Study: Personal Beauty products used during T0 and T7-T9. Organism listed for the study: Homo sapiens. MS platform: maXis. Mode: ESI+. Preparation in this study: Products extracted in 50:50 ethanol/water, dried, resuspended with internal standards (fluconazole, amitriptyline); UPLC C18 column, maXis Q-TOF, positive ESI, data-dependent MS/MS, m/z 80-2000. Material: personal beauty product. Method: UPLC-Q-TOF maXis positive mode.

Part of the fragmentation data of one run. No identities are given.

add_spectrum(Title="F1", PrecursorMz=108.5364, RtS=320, mass=[89.965,96.013,99.012,87.002,90.948,99.105], I=[100,93,87,86,72,38])

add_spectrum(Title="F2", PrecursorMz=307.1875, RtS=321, mass=[249.144,307.190,265.153,254.134,243.173,289.141,252.849,180.094,218.131,115.075,209.115,250.152,250.192,80.950,142.054,289.166,173.017,299.091], I=[100,33,25,21,21,21,19,18,18,18,18,17,17,17,15,15,14,12])

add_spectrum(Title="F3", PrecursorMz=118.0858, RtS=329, mass=[118.086,105.762], I=[100,18])

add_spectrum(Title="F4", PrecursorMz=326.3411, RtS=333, mass=[326.341,241.111,267.171,162.130,199.997,307.120,306.086,285.295,208.914,191.094,324.333,95.088,286.293,275.894,294.177,179.180,287.141,123.119], I=[100,4,4,4,4,3,3,3,3,3,3,3,3,3,3,2,2,2])

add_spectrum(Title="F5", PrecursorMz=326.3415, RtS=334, mass=[326.342,301.823,124.901,211.852,204.197,322.362,294.112,324.314,143.110,323.205,278.031,289.897,312.179,257.137,177.218,195.113,286.162,303.154], I=[100,2,1,1,1,1,1,1,1,1,1,1,1,1,1,1,1,1])

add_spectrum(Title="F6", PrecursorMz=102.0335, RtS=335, mass=[88.023,88.039,87.968,97.028,100.034,84.957,79.017], I=[100,50,50,42,39,38,35])

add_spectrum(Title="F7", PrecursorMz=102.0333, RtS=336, mass=[88.022], I=[100])

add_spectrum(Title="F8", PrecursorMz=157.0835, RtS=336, mass=[157.083,129.075,129.016,97.064,124.054,134.975,116.977], I=[100,27,21,20,18,15,13])

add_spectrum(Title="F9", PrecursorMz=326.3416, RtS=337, mass=[326.343,285.276,193.083,188.811,281.126,303.380,212.240,171.085,277.194,301.892,235.939,99.115,291.965,321.171,284.168,230.982,283.277,324.723], I=[100,2,2,1,1,1,1,1,1,1,1,1,1,1,1,1,1,1])

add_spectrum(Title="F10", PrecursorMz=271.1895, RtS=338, mass=[271.189,163.144,255.169,111.082,247.223,191.179,236.137,225.124,240.162,157.100,229.210,108.089,213.126,228.995,215.144,245.095,253.207,232.058], I=[100,37,32,28,27,25,24,23,23,21,21,21,21,20,20,18,16,15])

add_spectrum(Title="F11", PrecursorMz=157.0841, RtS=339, mass=[157.084,145.086,126.057,146.058,124.049], I=[100,36,28,28,23])

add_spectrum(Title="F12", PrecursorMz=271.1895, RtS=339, mass=[271.188,210.074,255.179,229.211,231.063,181.160,143.070,211.219,167.022,113.056,213.125,121.100,157.085,231.232,207.176,251.788,254.791], I=[100,32,31,28,28,27,26,25,24,24,22,18,18,18,16,13,11])

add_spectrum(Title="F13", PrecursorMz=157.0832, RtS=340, mass=[157.083,133.045,140.994,145.899,112.107], I=[100,25,17,13,7])

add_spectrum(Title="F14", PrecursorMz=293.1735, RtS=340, mass=[157.051,293.171,275.254,109.065,169.125,275.155,157.124,265.147,121.024,270.993,139.002,204.979,107.071,125.028,148.936,203.093,251.158,117.996], I=[100,81,75,53,48,46,44,43,42,40,39,38,36,36,36,30,30,29])

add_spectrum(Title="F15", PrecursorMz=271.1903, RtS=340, mass=[271.191,231.069,101.060,119.087,252.135,187.056,237.150,173.127,199.166,105.070,255.173,90.971,231.244,215.097], I=[100,35,31,24,23,23,21,20,20,17,17,15,13,8])

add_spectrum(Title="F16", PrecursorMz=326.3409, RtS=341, mass=[326.343,310.012,299.672,269.101,309.102,175.092,303.282,225.002,235.130,285.278,241.023,268.081,226.005,189.052,220.997,296.042,285.171,301.965], I=[100,5,4,4,4,4,4,4,4,4,4,4,3,3,3,3,3,3])

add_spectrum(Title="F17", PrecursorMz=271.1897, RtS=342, mass=[271.191,226.146,255.165,256.179,176.975,184.949,225.050,227.946,212.985,111.078,131.973,229.214,163.147,194.983,248.008,188.918], I=[100,24,22,21,20,20,18,17,14,14,14,14,12,11,10,9])

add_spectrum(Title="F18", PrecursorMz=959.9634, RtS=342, mass=[959.960,307.218,637.129,179.068,290.957,473.139,883.125,438.211,811.432,733.995,896.128,743.879,861.062,431.049,493.204,780.729,554.682,552.989], I=[100,55,55,50,50,46,43,38,38,37,37,36,36,35,34,34,32,31])

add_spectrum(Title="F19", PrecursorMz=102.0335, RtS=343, mass=[97.026,88.024,91.028,79.016,100.036], I=[100,79,68,63,32])

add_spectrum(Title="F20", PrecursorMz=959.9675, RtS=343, mass=[959.969,475.078,533.207,246.926,277.174,293.173,522.851,655.541,633.041,244.965,267.158,168.041,866.456,226.954,822.604,783.136,923.828,622.982], I=[100,40,38,36,34,33,33,33,31,31,29,28,27,27,27,26,26,26])

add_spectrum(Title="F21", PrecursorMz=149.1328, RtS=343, mass=[149.134,93.070,131.929,95.086,105.030,92.055], I=[100,40,20,19,19,17])

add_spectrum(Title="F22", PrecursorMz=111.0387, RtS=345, mass=[97.026,88.022,82.021,87.005,99.014,100.940], I=[100,62,57,56,50,43])

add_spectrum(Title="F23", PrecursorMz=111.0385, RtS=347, mass=[87.005,88.022,96.122,97.026,91.037], I=[100,80,63,25,21])

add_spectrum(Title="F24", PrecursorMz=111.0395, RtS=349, mass=[87.002,98.006,108.015,88.021,97.028,86.897,109.015,91.026,96.005], I=[100,89,85,84,76,66,66,56,27])

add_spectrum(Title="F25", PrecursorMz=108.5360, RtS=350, mass=[98.943,87.010,90.948,77.998], I=[100,97,95,36])

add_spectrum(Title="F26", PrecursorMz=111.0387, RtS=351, mass=[96.011,111.038,87.005,88.022,109.040,99.012,79.017,92.940,100.121,98.988], I=[100,95,90,90,76,63,61,43,30,21])

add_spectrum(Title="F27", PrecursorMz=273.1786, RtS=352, mass=[271.191,255.174,267.066,127.043,225.130,255.245,97.994,149.910,227.172,257.237,140.992,268.729,232.968,240.150,230.957,250.943,184.037,212.162], I=[100,74,52,47,46,45,44,44,42,40,39,39,38,37,35,30,30,30])

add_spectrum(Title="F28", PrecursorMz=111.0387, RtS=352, mass=[91.028,99.012,96.009,88.024,107.023,87.005,100.034], I=[100,59,54,52,49,48,41])

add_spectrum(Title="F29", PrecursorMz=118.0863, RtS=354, mass=[118.084,99.042,100.040,82.011], I=[100,17,14,11])

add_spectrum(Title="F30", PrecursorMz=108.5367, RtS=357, mass=[98.512,89.509,87.002,97.503,99.325,87.163,97.654], I=[100,55,42,37,10,8,7])
